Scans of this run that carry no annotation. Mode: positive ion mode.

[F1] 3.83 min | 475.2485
mass/charge  I
=========================
475.2528     100
414.1802     11
297.9764     9
221.1353     14
197.0796     9
178.1145     14
174.0224     9
156.1024     10
155.0973     14
142.0905     8
133.0844     18
119.0795     8
89.0584      25
80.0546      23

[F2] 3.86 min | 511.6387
mass/charge  I
=========================
497.2904     35
479.2846     34
347.2101     19
259.1450     12
254.1372     21
223.1231     12
215.1261     100
210.1183     16
200.1306     15
188.1021     24
177.1121     19
144.0750     22
133.0830     23
89.0575      59

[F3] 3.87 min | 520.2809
mass/charge  I
=========================
520.2779     100
370.2774     8
309.1747     8
305.8542     12
294.8378     8
266.8226     10
221.1193     7
188.1037     11
169.0678     8
155.0978     13
144.0773     10
133.0836     18
124.0802     9
89.0589      39

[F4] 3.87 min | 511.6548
mass/charge  I
=========================
497.2891     26
479.2838     26
303.1158     16
269.1255     20
221.1374     22
215.1280     100
199.1236     27
177.1131     20
166.0967     20
133.0840     57
129.9238     18
103.0369     17
89.0584      58
87.0458      17

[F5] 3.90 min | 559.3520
mass/charge  I
=========================
559.3580     24
557.2995     10
541.3151     23
525.2379     12
524.3083     7
523.3121     18
303.1746     18
259.1522     17
259.1230     6
221.1410     6
216.1287     20
215.1266     100
125.0938     10
89.0576      6

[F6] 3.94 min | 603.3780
mass/charge  I
=========================
603.3828     12
585.3484     17
567.3381     6
347.2071     6
304.1768     4
303.1733     13
259.1556     12
216.1327     10
215.1264     100
197.1158     6
177.1173     4
133.0871     7
90.0632      7
89.0592      14

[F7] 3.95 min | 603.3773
mass/charge  I
=========================
601.6698     5
586.3421     5
585.3716     14
585.3360     14
569.3763     5
347.2102     6
303.1766     11
259.1466     16
216.1315     19
215.1268     100
197.1152     8
133.0851     10
125.0941     7
89.0576      12

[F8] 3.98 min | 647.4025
mass/charge  I
=========================
647.4079     45
629.3813     24
611.3628     14
567.3422     7
463.2495     7
455.7350     7
303.1812     19
285.1669     7
259.1503     21
216.1330     24
215.1268     100
133.0837     35
125.0972     7
89.0594      21

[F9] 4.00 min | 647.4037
mass/charge  I
=========================
647.4031     30
645.0212     8
644.0193     18
630.3825     9
629.3735     15
611.3665     8
435.2731     8
347.1931     9
303.1790     14
259.1528     17
216.1288     9
215.1269     100
133.0855     13
89.0573      9

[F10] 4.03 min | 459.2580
mass/charge  I
=========================
459.2536     100
405.2043     8
386.8332     7
385.2766     13
383.2119     7
334.1164     8
256.1426     11
254.9718     8
235.0549     10
201.1584     9
199.1272     8
189.1014     7
133.0956     11
131.0988     9

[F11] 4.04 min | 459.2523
mass/charge  I
=========================
459.2563     100
457.2834     10
423.4791     9
422.8032     11
415.2441     9
402.2180     10
352.2140     9
269.0243     10
268.3308     10
200.1324     8
148.8953     8
146.0934     11
127.0911     11
87.0375      11

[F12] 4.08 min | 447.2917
mass/charge  I
=========================
447.2957     100
445.3164     14
445.2688     15
430.3390     11
429.3149     19
428.3172     25
400.2014     11
399.2136     9
374.9573     12
373.1026     9
284.1356     11
271.2028     10
144.0843     11
99.9882      10

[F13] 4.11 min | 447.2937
mass/charge  I
=========================
447.2932     100
445.2339     2
431.3262     2
430.3386     2
429.3147     2
428.3152     17
420.3876     2
405.1117     3
386.2256     2
271.2047     3
193.0488     2
161.1282     2
159.0635     2
143.0832     2

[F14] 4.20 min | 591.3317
mass/charge  I
=========================
591.3336     100
589.3361     5
589.2985     4
589.2276     4
512.2762     4
472.2230     4
443.1538     6
256.8889     4
243.1511     5
221.1334     5
199.1310     10
133.0846     10
89.0586      5
80.0537      4

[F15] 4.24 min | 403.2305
mass/charge  I
=========================
403.2257     100
401.1865     15
386.9989     10
373.1643     11
369.9961     9
364.2044     11
351.2349     9
277.0677     11
239.0988     9
237.0673     9
229.0885     16
193.0504     18
176.1179     12
142.0771     11

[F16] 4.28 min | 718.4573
mass/charge  I
=========================
718.4668     62
674.9147     15
635.3894     11
586.2480     10
549.0844     10
535.2946     14
290.9976     10
275.2121     12
261.1636     12
237.0091     14
209.0053     13
199.1313     100
173.0804     12
133.0856     23

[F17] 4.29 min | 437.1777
mass/charge  I
=========================
437.1841     100
435.2237     9
377.1591     20
340.3195     7
306.2297     7
267.1534     7
243.1561     7
237.1399     8
236.1321     7
235.1311     46
215.1519     7
175.1094     14
142.0760     7
131.0848     7

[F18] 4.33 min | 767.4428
mass/charge  I
=========================
767.4360     100
763.4999     15
582.0519     15
551.2955     9
450.6925     10
437.1771     8
326.0801     9
266.1639     9
262.9918     9
230.1529     11
200.1447     10
199.1343     13
173.0946     9
135.1172     11

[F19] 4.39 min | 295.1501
mass/charge  I
=========================
295.1486     100
293.2073     4
293.1388     5
244.9119     3
235.1314     17
233.1749     5
231.1105     3
230.0033     4
215.1368     6
171.1343     3
165.0926     4
158.9611     3
153.1290     11
95.0818      3

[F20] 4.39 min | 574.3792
mass/charge  I
=========================
574.3712     62
557.3619     32
495.4008     10
489.0654     16
457.2313     11
423.2770     11
320.0750     12
271.0002     10
259.1367     11
187.1299     12
143.1062     100
133.0871     19
89.0651      14
87.0442      14

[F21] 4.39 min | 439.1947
mass/charge  I
=========================
439.1968     100
437.1571     11
379.1765     33
376.1608     9
374.1284     10
354.1155     9
330.1753     10
319.1519     33
245.0701     11
227.1646     10
178.1307     9
161.0753     9
145.1015     12
105.0682     9

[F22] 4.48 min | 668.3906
mass/charge  I
=========================
668.3959     100
659.8921     16
630.3453     13
623.9907     13
622.0344     24
553.2815     13
537.1841     16
447.1719     16
367.1631     13
195.1448     20
185.0199     14
160.9269     12
133.9738     14
102.0653     16

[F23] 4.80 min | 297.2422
mass/charge  I
=========================
279.2291     100
261.2221     47
220.1825     15
215.0180     21
165.1258     19
135.1186     14
133.0970     18
127.1098     23
119.0863     18
108.0904     19
97.1022      19
95.0845      24
91.0556      27
83.0451      18

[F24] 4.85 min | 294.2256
mass/charge  I
=========================
269.9467     7
254.1412     6
247.9942     8
235.1309     8
230.8565     6
179.1063     8
176.9970     7
172.1439     11
171.1355     100
153.0842     6
147.1187     7
113.0947     8

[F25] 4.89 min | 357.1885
mass/charge  I
=========================
357.1882     100
355.2478     15
273.1499     4
271.1582     4
224.0900     5
187.0570     6
171.1353     7
133.9649     5
124.0825     5
123.1108     4
121.0615     4
120.0813     5
107.0833     4
101.0543     4

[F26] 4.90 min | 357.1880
mass/charge  I
=========================
357.1886     100
355.2389     10
351.8570     4
338.2438     4
273.0486     5
261.2197     6
235.1703     4
224.9585     4
223.0820     8
187.0512     5
179.1448     6
145.0994     4
144.9896     4
85.1016      5

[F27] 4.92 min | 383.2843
mass/charge  I
=========================
381.2299     2
381.1852     6
366.2601     3
365.2517     13
339.0232     1
321.1673     1
277.2105     1
195.0596     1
172.1416     12
171.1363     100
133.0856     2
127.1090     2
107.0694     1
83.0455      1

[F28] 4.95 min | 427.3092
mass/charge  I
=========================
427.3141     2
411.2847     2
410.2780     2
409.2766     17
365.1897     1
177.1070     1
172.1384     11
171.1371     100
133.0829     2
127.1104     2

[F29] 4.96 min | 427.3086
mass/charge  I
=========================
425.3328     1
425.2155     1
410.2766     2
409.2792     12
343.1353     1
303.2218     2
177.1107     2
172.1404     13
171.1368     100
133.0826     2
107.0688     2

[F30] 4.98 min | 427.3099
mass/charge  I
=========================
427.3112     4
410.2782     5
409.2808     15
287.0348     2
240.1026     2
225.0088     2
177.1101     2
172.1390     17
171.1367     100
133.0850     5
133.0615     2
101.0828     1
89.0581      3
86.0015      2

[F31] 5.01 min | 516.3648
mass/charge  I
=========================
516.3610     2
514.3594     26
499.3293     1
498.3340     4
497.3311     22
303.2166     1
177.1110     3
173.1408     1
172.1397     11
171.1367     100
133.0851     6
89.0589      5

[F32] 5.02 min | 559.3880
mass/charge  I
=========================
559.3884     17
543.3663     2
542.3615     7
541.3573     24
419.2234     1
303.2188     2
265.1645     1
221.1357     1
215.1653     2
177.1109     2
172.1395     9
171.1368     100
133.0846     6
89.0586      5

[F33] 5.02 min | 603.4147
mass/charge  I
=========================
603.4113     10
587.3879     2
586.3885     3
585.3815     14
463.2605     1
221.1372     1
215.1622     1
177.1120     2
173.1415     2
172.1401     10
171.1367     100
133.0849     8
89.0582      6

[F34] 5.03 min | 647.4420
mass/charge  I
=========================
647.4431     29
631.4201     1
630.4119     6
629.4098     17
507.2709     1
303.2128     2
265.1642     1
215.1620     2
177.1113     2
172.1410     8
171.1366     100
134.0871     1
133.0856     8
89.0581      9

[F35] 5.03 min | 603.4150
mass/charge  I
=========================
603.4167     12
586.3857     5
585.3834     12
463.2500     1
303.2173     2
215.1650     1
177.1098     2
173.1445     1
172.1403     11
171.1365     100
133.0843     6
89.0590      4

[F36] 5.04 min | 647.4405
mass/charge  I
=========================
647.4395     27
631.4183     2
630.4145     8
629.4105     17
507.2765     2
347.2403     1
215.1634     1
177.1088     3
173.1423     1
172.1406     10
171.1365     100
133.0853     5
89.0586      8

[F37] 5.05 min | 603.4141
mass/charge  I
=========================
603.4138     14
587.3947     1
586.3891     5
585.3855     12
463.2485     2
303.2177     1
177.1094     1
173.1409     2
172.1406     11
171.1367     100
133.0844     8
89.0581      6

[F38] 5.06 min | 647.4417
mass/charge  I
=========================
647.4377     20
631.4223     1
630.4125     4
629.4102     10
585.3765     1
507.2776     2
303.2143     1
215.1616     2
177.1102     4
172.1400     10
171.1368     100
133.0837     7
127.1083     1
89.0589      8

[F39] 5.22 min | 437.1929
mass/charge  I
=========================
437.1961     100
430.1331     5
412.0754     7
409.1452     9
407.1181     6
405.1630     6
390.1057     6
187.1469     5
145.0979     5
136.0859     7
120.0914     9
109.1002     6
106.9128     6
99.1158      5

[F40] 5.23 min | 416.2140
mass/charge  I
=========================
416.2118     5
203.8210     2
136.0840     4
135.0795     11
135.0357     2
133.0626     4
129.0542     4
120.0883     21
119.0848     100
111.0493     2
107.0831     7
99.0444      2
91.0549      4
79.0527      3

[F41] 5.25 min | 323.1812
mass/charge  I
=========================
323.1847     100
310.1723     9
307.2478     6
305.1638     6
278.1402     9
263.1613     10
217.1087     8
179.1322     6
178.0775     7
170.1208     6
161.1319     6
140.1115     7
123.1111     7
85.0671      9

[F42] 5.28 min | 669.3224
mass/charge  I
=========================
640.0270     7
601.8466     8
572.3350     10
562.9139     7
399.1656     8
367.2809     6
357.1477     100
357.0584     6
343.1524     9
340.1586     7
241.1761     6
207.1756     7
195.0866     7
146.1012     7

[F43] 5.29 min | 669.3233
mass/charge  I
=========================
669.3177     6
622.0313     7
607.2733     6
490.3388     8
375.1558     22
369.1950     7
360.1232     6
359.1470     7
358.1490     21
357.1454     100
343.1368     12
318.2111     9
112.9951     5
83.0837      7

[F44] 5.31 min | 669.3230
mass/charge  I
=========================
636.3574     6
589.3547     5
553.3110     5
541.2741     7
514.3162     4
489.3358     5
459.1570     5
375.1512     8
359.1497     15
358.1503     20
357.1476     100
309.1914     5
255.1178     4
254.1387     7

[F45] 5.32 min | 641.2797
mass/charge  I
=========================
641.2801     100
639.3010     27
582.2758     6
581.2547     21
579.2781     12
521.2363     9
520.2701     6
519.2507     10
461.2091     5
459.2467     7
399.2121     7
259.1709     11
199.1442     32
143.0824     11

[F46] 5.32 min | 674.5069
mass/charge  I
=========================
674.4978     100
671.1461     23
654.1107     21
644.6903     25
618.3848     20
501.1435     25
361.1273     24
359.1486     30
358.1613     28
357.1534     25
337.1783     20
210.2253     20
175.1284     29
118.0966     37

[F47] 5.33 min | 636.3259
mass/charge  I
=========================
579.2836     26
560.2919     19
559.2748     36
437.2581     16
399.2196     17
319.1972     17
317.2112     16
283.1904     14
259.1672     21
257.1796     14
199.1464     100
171.1153     17
117.0670     18
117.0156     13

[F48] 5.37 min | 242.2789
mass/charge  I
=========================
242.2819     100
187.0769     10
182.1571     5
181.0820     10
164.1499     6
109.1041     7
108.0848     9
102.0927     15
85.1013      13
81.0705      9

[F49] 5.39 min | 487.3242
mass/charge  I
=========================
487.3279     100
451.2267     10
444.1503     8
426.1632     8
421.1491     10
403.1156     11
292.9814     11
187.1532     7
175.1463     9
147.1072     7
135.1200     11
131.0837     12
125.0948     9
119.0878     7

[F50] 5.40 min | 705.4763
mass/charge  I
=========================
644.0090     5
375.2966     11
358.2884     26
357.2798     100
357.1400     6
321.2573     8
221.1338     7
215.1801     13
203.1807     7
195.1355     11
191.1430     6
175.1468     7
161.1361     11
145.0593     8

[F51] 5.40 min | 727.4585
mass/charge  I
=========================
725.3382     17
724.3232     8
669.2905     7
546.2749     5
434.2939     8
433.2949     23
416.2865     35
415.2830     100
358.2845     7
357.2704     9
323.2510     5
221.1343     5
215.1809     5
200.1000     6

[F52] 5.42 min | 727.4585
mass/charge  I
=========================
725.3430     10
724.3234     5
665.3203     7
614.6642     5
546.2104     6
433.2884     9
416.2802     36
415.2828     100
414.2699     5
413.2630     16
358.2745     6
357.2814     5
304.2495     6
261.2657     5

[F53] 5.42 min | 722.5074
mass/charge  I
=========================
665.3197     15
664.3132     17
424.1779     15
415.2764     62
413.2600     22
410.3231     50
358.2786     27
357.2759     100
257.2307     16
185.1308     19
177.1127     17
175.1439     17
155.0824     19
145.1023     14

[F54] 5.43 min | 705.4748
mass/charge  I
=========================
703.4204     7
644.0033     7
405.2320     7
405.1639     7
373.2618     7
372.1677     7
371.1527     9
358.2779     33
357.2769     100
357.1495     8
355.2646     16
321.2456     10
215.1801     13
149.1315     6

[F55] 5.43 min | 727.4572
mass/charge  I
=========================
725.3416     19
703.3036     8
607.2706     9
433.2838     19
417.2905     13
416.2778     10
415.2786     100
415.2087     9
414.2681     10
413.2684     37
358.2836     25
357.2757     10
355.2566     8
149.0999     9

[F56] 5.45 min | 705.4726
mass/charge  I
=========================
703.4032     9
377.7806     8
375.2929     8
359.2767     13
358.2817     39
357.2782     100
357.1408     10
355.2621     19
285.1872     8
225.1623     15
221.1581     12
177.1280     12
159.1170     11
79.0531      11

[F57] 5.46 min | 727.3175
mass/charge  I
=========================
727.3159     46
725.3332     32
724.3691     14
703.3057     19
665.3054     10
433.2896     17
416.2913     19
415.2820     100
413.2589     31
371.1626     13
358.2753     10
322.2385     12
225.1634     25
183.1123     12

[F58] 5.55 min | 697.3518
mass/charge  I
=========================
694.4042     18
583.0145     10
457.2669     9
385.1983     10
374.1315     10
372.1707     36
371.1621     100
359.2107     9
357.1439     13
349.1939     10
309.1258     10
244.1460     9
196.1706     9
174.1651     8

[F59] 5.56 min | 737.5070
mass/charge  I
=========================
737.5080     100
734.4765     10
679.2886     9
658.3155     10
621.3599     11
620.0088     10
581.3029     9
526.7605     9
371.1646     12
307.2326     9
227.2034     10
141.0740     10
125.1001     15
89.0612      11

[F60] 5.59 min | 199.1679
mass/charge  I
=========================
199.1671     100
197.6319     12
156.9989     9
127.6029     8

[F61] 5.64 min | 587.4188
mass/charge  I
=========================
587.4205     15
584.2739     3
571.3961     2
570.3964     6
569.3877     17
419.2256     1
201.1719     2
200.1713     13
199.1680     100
177.1097     2
133.0847     5
89.0585      4

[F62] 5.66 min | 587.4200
mass/charge  I
=========================
587.4201     12
584.2823     1
570.3933     5
569.3890     14
419.2242     2
331.2502     1
243.1981     1
221.1376     1
201.1710     2
200.1718     12
199.1679     100
177.1112     2
133.0842     5
89.0585      4

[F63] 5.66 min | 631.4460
mass/charge  I
=========================
631.4443     12
615.4224     1
614.4184     4
613.4153     12
463.2519     3
331.2477     1
243.1908     1
201.1762     1
200.1723     14
199.1682     100
177.1119     2
133.0832     5
89.0587      7

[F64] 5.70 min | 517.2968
mass/charge  I
=========================
517.2943     100
515.3448     4
514.2845     3
475.5678     3
468.8308     3
468.2902     3
459.2994     3
449.1768     3
363.1582     4
345.1638     4
281.8659     3
243.1650     3
199.1676     7
184.0728     4

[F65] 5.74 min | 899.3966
mass/charge  I
=========================
899.3955     100
897.4148     48
895.5220     11
840.3672     9
837.4114     14
790.0682     9
663.3347     9
545.0007     10
502.4015     8
480.2632     14
308.6752     9
221.1272     11
193.0987     8
135.0757     9

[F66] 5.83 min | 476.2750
mass/charge  I
=========================
476.2797     100
472.1775     30
433.2340     60
415.2079     10
397.2586     10
375.1154     12
313.2740     28
301.1569     14
297.2214     17
251.0673     10
185.0047     21
147.1189     12
145.9943     10
136.9987     11

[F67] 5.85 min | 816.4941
mass/charge  I
=========================
753.3499     13
691.2031     21
635.1621     17
477.2759     49
476.2782     100
455.3019     12
449.2000     13
433.2307     34
371.2227     15
215.1288     19
185.1361     14
181.1046     13
171.1372     13
133.0856     19

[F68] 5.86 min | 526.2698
mass/charge  I
=========================
526.2692     100
524.2903     19
523.2847     53
466.2515     41
465.2487     98
463.2747     27
405.2195     80
345.1951     33
323.2213     19
203.1761     43
161.1272     13
147.1151     19
121.0988     33
81.0665      13

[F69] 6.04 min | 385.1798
mass/charge  I
=========================
385.1792     100
383.1128     7
363.6567     5
360.2242     7
300.8894     5
259.2118     7
243.1042     8
239.0869     4
203.1896     7
151.1078     4
141.0697     5
134.0832     5
123.0796     6
81.0683      6

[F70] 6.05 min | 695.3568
mass/charge  I
=========================
695.3535     100
693.4641     20
693.3892     18
678.3386     17
638.3217     14
637.3267     38
636.3500     18
635.3434     35
457.2514     21
397.2377     14
395.2494     20
255.2129     20
147.1143     14
145.1022     19

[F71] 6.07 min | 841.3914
mass/charge  I
=========================
841.3951     100
839.5856     9
839.4048     52
837.4061     9
782.3672     13
781.3550     31
721.3408     19
677.2637     11
661.3194     15
601.3056     12
502.3351     8
279.2093     29
181.0984     18
95.0476      10

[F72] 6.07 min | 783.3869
mass/charge  I
=========================
783.3790     100
781.4033     44
781.3453     14
724.3564     16
723.3668     17
721.3804     25
601.3219     22
541.3135     28
461.2668     15
385.1744     13
339.2550     13
314.1757     12
146.1050     12
133.0851     20

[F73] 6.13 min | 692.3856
mass/charge  I
=========================
692.3890     55
689.4402     69
635.3362     35
616.3428     38
615.3505     64
555.3165     33
515.2976     30
457.2546     45
407.1889     30
315.2318     39
255.2072     82
177.1158     38
133.0852     62
89.0576      100

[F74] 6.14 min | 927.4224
mass/charge  I
=========================
927.4163     100
925.4454     33
868.4079     10
867.3945     26
866.4069     9
865.4262     11
807.4213     12
687.3384     12
525.2646     8
305.2178     10
225.1601     8
145.1006     8
121.1067     8
87.0411      10

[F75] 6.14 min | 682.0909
mass/charge  I
=========================
682.0858     77
680.4288     74
680.1033     56
679.4277     77
676.7418     30
674.7634     38
674.4284     32
451.2371     42
333.2091     56
292.2377     30
221.1372     46
177.1116     78
133.0844     81
89.0581      100

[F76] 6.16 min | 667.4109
mass/charge  I
=========================
667.4154     100
665.7636     93
665.4300     85
495.2645     44
265.1650     39
247.2017     40
177.1116     58
144.0733     37
133.0858     62
131.0752     34
124.0805     53
89.0589      66
87.0419      52
85.0994      57

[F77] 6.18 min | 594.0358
mass/charge  I
=========================
594.0338     55
592.3755     29
592.0473     28
591.3652     23
291.2290     21
254.1424     24
247.2059     22
232.1294     20
177.1119     66
165.0923     18
133.0845     100
121.0640     19
89.0583      61
85.0986      21

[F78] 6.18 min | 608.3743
mass/charge  I
=========================
608.3722     51
606.7150     40
601.0392     23
291.2290     29
247.2050     24
221.1373     24
210.1173     41
177.1104     61
166.0901     30
165.0909     27
133.0853     100
121.0626     23
89.0582      100
85.0992      39

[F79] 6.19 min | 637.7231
mass/charge  I
=========================
637.7219     92
636.0806     31
451.2278     38
407.2040     34
333.2244     23
254.1439     25
247.2084     26
243.1534     25
221.1385     24
177.1090     24
166.0878     26
144.0779     27
133.0851     100
89.0575      58

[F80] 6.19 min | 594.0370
mass/charge  I
=========================
594.0322     92
592.3765     26
592.0385     26
276.1553     27
247.2013     32
232.1269     28
221.1378     28
210.1158     38
177.1098     61
166.0881     36
133.0845     93
121.0630     29
89.0584      100
85.0997      41

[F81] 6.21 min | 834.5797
mass/charge  I
=========================
834.5790     55
833.0526     9
832.5507     6
818.5609     2
817.5547     2
639.3564     2
291.2278     3
271.2256     3
247.2050     4
228.2028     18
227.1993     100
177.1121     6
133.0842     13
89.0579      10

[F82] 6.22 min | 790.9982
mass/charge  I
=========================
791.0005     19
789.0222     10
788.5236     6
774.5286     3
773.5283     4
247.2041     4
228.2029     15
227.1995     100
177.1117     4
133.0848     18
121.0624     3
89.0591      16
87.0408      4
85.1008      3

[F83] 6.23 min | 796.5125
mass/charge  I
=========================
796.5139     100
794.9789     1
794.4822     4
793.9821     8
793.4786     11
792.5554     2
595.3276     2
228.2046     1
227.1997     3
177.1117     1
133.0846     2
89.0583      1

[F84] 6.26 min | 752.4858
mass/charge  I
=========================
752.4865     100
750.4606     2
749.9511     4
749.4529     5
551.3051     3
228.2031     3
227.1998     2
133.0836     1

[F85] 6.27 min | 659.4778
mass/charge  I
=========================
659.4761     15
642.4507     3
641.4478     8
463.2518     1
229.2060     2
228.2028     15
227.1994     100
177.1118     2
133.0845     6
89.0585      6

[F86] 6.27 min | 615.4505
mass/charge  I
=========================
615.4517     12
598.4249     4
597.4211     10
419.2261     1
229.2058     2
228.2031     15
227.1994     100
177.1114     2
133.0845     5
89.0589      4

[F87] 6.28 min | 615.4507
mass/charge  I
=========================
615.4509     19
599.4290     1
598.4243     5
597.4208     17
419.2231     1
229.2049     2
228.2033     15
227.1994     100
221.1372     1
177.1116     3
133.0846     6
89.0586      5

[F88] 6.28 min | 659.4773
mass/charge  I
=========================
659.4770     16
642.4545     3
641.4490     9
463.2500     1
229.2051     2
228.2027     16
227.1993     100
177.1109     2
133.0844     6
89.0587      6

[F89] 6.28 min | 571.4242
mass/charge  I
=========================
571.4246     9
554.3975     4
553.3935     14
229.2068     1
228.2027     16
227.1994     100
177.1110     2
133.0847     5
89.0585      3

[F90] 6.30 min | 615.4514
mass/charge  I
=========================
615.4526     12
599.4290     1
598.4250     4
597.4212     11
419.2242     1
229.2056     1
228.2029     15
227.1996     100
177.1105     2
133.0846     5
89.0586      5

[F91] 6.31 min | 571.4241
mass/charge  I
=========================
571.4241     9
554.4001     5
553.3941     14
229.2029     2
228.2030     16
227.1995     100
177.1119     2
133.0845     4
89.0583      4

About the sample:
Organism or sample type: Homo sapiens
Mass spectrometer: maXis
Study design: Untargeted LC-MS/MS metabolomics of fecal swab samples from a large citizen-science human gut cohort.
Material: feces
Clinical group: healthy
Extract: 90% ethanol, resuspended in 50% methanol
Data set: AmericanGut3K dataset
Tags: Fecal
